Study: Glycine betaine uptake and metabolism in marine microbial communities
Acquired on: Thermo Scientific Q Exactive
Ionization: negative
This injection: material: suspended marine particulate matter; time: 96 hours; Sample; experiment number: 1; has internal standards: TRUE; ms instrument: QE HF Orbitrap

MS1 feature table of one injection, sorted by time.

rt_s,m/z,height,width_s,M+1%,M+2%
1207,100.0029,1.5e5,16,-,-
1207,100.0393,1.2e5,13,-,-
1207,138.0300,1.2e5,8,-,-
1209,286.8888,1.6e5,13,-,-
1209,133.9841,8.1e4,8,-,-
1209,60.9666,2.4e5,15,-,-
1209,277.9179,1.6e5,13,-,-
1210,87.0439,2.7e5,45,-,-
1210,117.0183,1.6e5,40,-,-
1210,112.9981,1.4e5,19,-,-
1211,60.9566,3.3e5,64,-,-
1211,245.9140,1.0e5,13,-,-
1213,61.0169,3.6e5,38,-,-
1213,61.0043,3.5e5,36,-,-
1213,115.0390,2.1e5,48,-,-
1214,239.9233,1.5e5,23,-,-
1214,112.9845,1.3e5,14,-,-
1214,201.0777,9.7e4,7,-,-
1214,239.9494,8.0e4,9,-,-
1215,236.9147,1.7e5,24,-,-
1215,214.9332,1.3e5,8,-,-
1215,256.8908,1.1e5,5,-,-
1215,184.9374,9.1e4,8,-,-
1216,158.0074,4.6e5,122,-,-
1217,346.8775,1.7e5,30,-,-
1218,248.9222,3.1e5,15,-,-
1219,203.9287,1.4e5,8,-,-
1221,88.0028,1.3e5,25,-,-
1221,142.0402,9.3e4,8,-,-
1222,130.0401,5.9e5,8,-,-
1222,202.0730,2.9e5,22,-,-
1222,164.0458,2.4e5,8,-,-
1222,173.0461,2.1e5,21,-,-
1222,173.0825,1.7e5,9,-,-
1222,108.0555,1.4e5,5,-,-
1222,191.0569,1.4e5,15,-,-
1222,147.0303,1.1e5,11,-,-
1222,165.0776,1.1e5,8,-,-
1223,96.0556,1.4e5,15,-,-
1223,112.0393,1.1e5,9,-,-
1224,61.0103,2.0e5,9,-,-
1224,178.0617,1.9e5,9,-,-
1224,244.9035,1.8e5,37,-,-
1224,135.0303,1.1e5,9,-,-
1224,200.0937,1.1e5,4,-,-
1225,72.0079,1.6e5,11,-,-
1225,108.0192,5.6e5,8,-,-
1225,149.0460,4.2e5,10,-,-
1225,161.0460,3.3e5,23,-,-
1225,140.0456,2.7e5,9,-,-
1225,113.0345,2.7e5,9,-,-
1225,84.0192,2.3e5,9,-,-
1225,201.0777,1.7e5,6,-,-
1225,228.0889,1.6e5,11,-,-
1225,268.9185,1.0e5,11,-,-
1227,297.8856,1.5e5,20,-,-
1228,61.0271,2.5e5,14,-,-
1228,110.0430,1.4e5,9,-,-
1228,138.0187,1.3e5,7,-,-
1228,141.0005,9.4e4,9,-,-
1230,60.9793,3.7e5,19,-,-
1230,60.9787,2.9e5,14,-,-
1230,257.9213,9.9e4,6,-,-
1231,289.8972,1.7e5,32,-,-
1232,227.9156,1.9e5,15,-,-
1232,112.9845,1.6e5,23,-,-
1233,222.9147,2.5e5,22,-,-
1233,227.9739,2.4e5,18,-,-
1233,91.0209,2.1e5,111,-,-
1233,285.9067,1.6e5,5,-,-
1233,184.0622,9.0e4,6,-,-
1235,98.9656,1.9e5,67,-,-
1235,412.8493,1.2e5,16,-,-
1236,69.0082,1.4e5,9,-,-
1236,101.0344,1.2e5,11,-,-
1236,138.0299,1.1e5,6,-,-
1238,309.8934,1.5e5,22,-,-
1238,100.0392,1.5e5,19,-,-
1239,328.8794,1.9e5,61,-,-
1239,89.0232,1.4e5,19,-,-
1239,249.9703,9.2e4,7,-,-
1240,84.0079,1.7e5,11,-,-
1240,157.0116,1.3e5,45,-,-
1242,180.9574,5.1e5,217,18,-
1242,227.9730,2.2e5,14,-,-
1243,362.8754,1.5e5,9,-,-
1245,66.0085,6.8e5,5,-,-
1245,175.0618,5.3e5,7,-,-
1245,149.0460,3.6e5,8,-,-
1245,137.0347,3.1e5,6,-,-
1245,172.0622,2.4e5,12,-,-
1245,146.0350,2.3e5,20,-,-
1245,123.0189,2.1e5,42,-,-
1245,158.0464,1.5e5,8,-,-
1245,63.9994,1.4e5,5,-,-
1245,378.8735,1.2e5,5,-,-
1245,268.9251,9.4e4,9,-,-
1246,118.0400,6.4e5,15,-,-
1246,98.0236,5.6e5,55,-,-
1246,162.0665,4.9e5,9,-,-
1246,93.0083,3.8e5,9,-,-
1246,173.0462,3.6e5,8,-,-
1246,99.0189,3.3e5,10,-,-
1246,198.0780,2.7e5,25,-,-
1246,140.0456,2.5e5,14,-,-
1246,139.0503,2.5e5,18,-,-
1246,190.0730,2.5e5,13,-,-
1246,150.0300,2.0e5,14,-,-
1246,201.0777,2.0e5,56,-,-
1246,84.0191,1.8e5,9,-,-
1246,228.0891,1.8e5,13,-,-
1246,89.0133,1.7e5,18,-,-
1246,193.0725,1.6e5,5,-,-
1246,110.0430,1.5e5,9,-,-
1246,94.0286,1.5e5,13,-,-
1246,127.0502,1.5e5,26,-,-
1246,108.0556,1.5e5,8,-,-
1246,129.0911,1.4e5,23,-,-
1247,342.8793,1.6e5,20,-,-
1247,107.0371,1.4e5,5,-,-
1247,492.8279,1.2e5,10,-,-
1248,246.9299,4.4e5,86,-,-
1248,247.9121,2.9e5,13,-,-
1248,344.8771,1.2e5,7,-,-
1249,259.9198,2.4e5,8,-,-
1249,112.9981,1.5e5,8,-,-
1249,213.0884,1.1e5,12,-,-
1251,138.0187,1.0e5,18,-,-
1252,104.0243,8.8e4,9,-,-
1252,128.0343,8.8e4,8,-,-
1253,362.8755,1.5e5,11,-,-
1253,129.0548,1.3e5,8,-,-
1253,171.1384,1.3e5,9,-,-
1253,501.8249,1.2e5,10,-,-
1254,88.0028,1.4e5,24,-,-
1254,165.0186,1.3e5,13,-,-
1254,386.8621,1.2e5,12,-,-
1255,61.9984,2.3e5,10,-,-
1255,238.9485,1.1e5,7,-,-
1256,311.8915,1.7e5,14,-,-
1256,133.0591,1.4e5,8,-,-
1257,300.8943,3.0e5,35,-,-
1257,150.0300,2.1e5,18,-,-
1257,395.8612,1.6e5,15,-,-
1257,108.0385,1.6e5,7,-,-
1257,165.0773,1.5e5,14,-,-
1257,135.0554,1.5e5,36,-,-
1257,118.0078,9.3e4,10,-,-
1258,448.8437,2.6e5,6,-,-
1258,188.0572,2.0e5,16,-,-
1258,174.0667,1.5e5,15,-,-
1258,185.0826,1.5e5,17,-,-
1258,179.0568,1.5e5,15,-,-
1258,204.0888,1.4e5,15,-,-
1258,397.8591,1.3e5,15,-,-
1258,500.8153,1.2e5,9,-,-
1259,191.0933,1.3e5,13,-,-
1259,537.8209,1.1e5,11,-,-
1260,227.9763,2.1e5,30,-,-
1260,280.8979,2.1e5,23,-,-
1260,151.0616,1.2e5,8,-,-
1260,110.0236,9.6e4,16,-,-
1260,161.0826,9.4e4,13,-,-
1260,400.8682,4.8e5,38,-,-
1260,294.9038,4.1e5,42,-,-
1260,312.9020,3.7e5,57,-,-
1260,61.0169,3.2e5,7,-,-
1260,440.8595,1.9e5,13,-,-
1260,60.9673,1.8e5,8,-,-
1260,557.8161,1.5e5,11,-,-
1260,512.8222,1.5e5,11,-,-
1261,133.0510,4.4e5,32,-,-
1261,187.0618,4.0e5,12,-,-
1261,409.8673,2.1e5,10,-,-
1261,364.8731,1.9e5,20,-,-
1261,134.0714,1.8e5,14,-,-
1261,239.9232,1.7e5,44,-,-
1261,347.8863,1.6e5,15,-,-
1261,431.8559,1.4e5,16,-,-
1261,157.0114,1.2e5,4,-,-
1262,118.0400,5.9e5,20,-,-
1262,147.0667,4.5e5,14,-,-
1262,292.9057,2.4e5,13,-,-
1262,262.9075,1.9e5,44,-,-
1263,365.8841,2.3e5,38,-,-
1263,451.8521,1.5e5,14,-,-
1264,128.0343,1.4e5,7,-,-
1264,129.0547,1.0e5,8,-,-
1265,61.0274,3.7e5,8,-,-
1265,389.8713,2.4e5,38,-,-
1265,291.8955,2.2e5,31,-,-
1265,534.8113,1.2e5,9,-,-
1265,129.0911,1.1e5,14,-,-
1265,200.0573,9.8e4,18,-,-
1265,417.8556,8.7e4,8,-,-
1265,135.0190,7.7e4,7,-,-
1266,188.9388,3.5e5,44,-,-
1267,334.8965,3.6e5,40,-,-
1267,406.8584,3.3e5,5,-,-
1267,352.8945,2.9e5,21,-,-
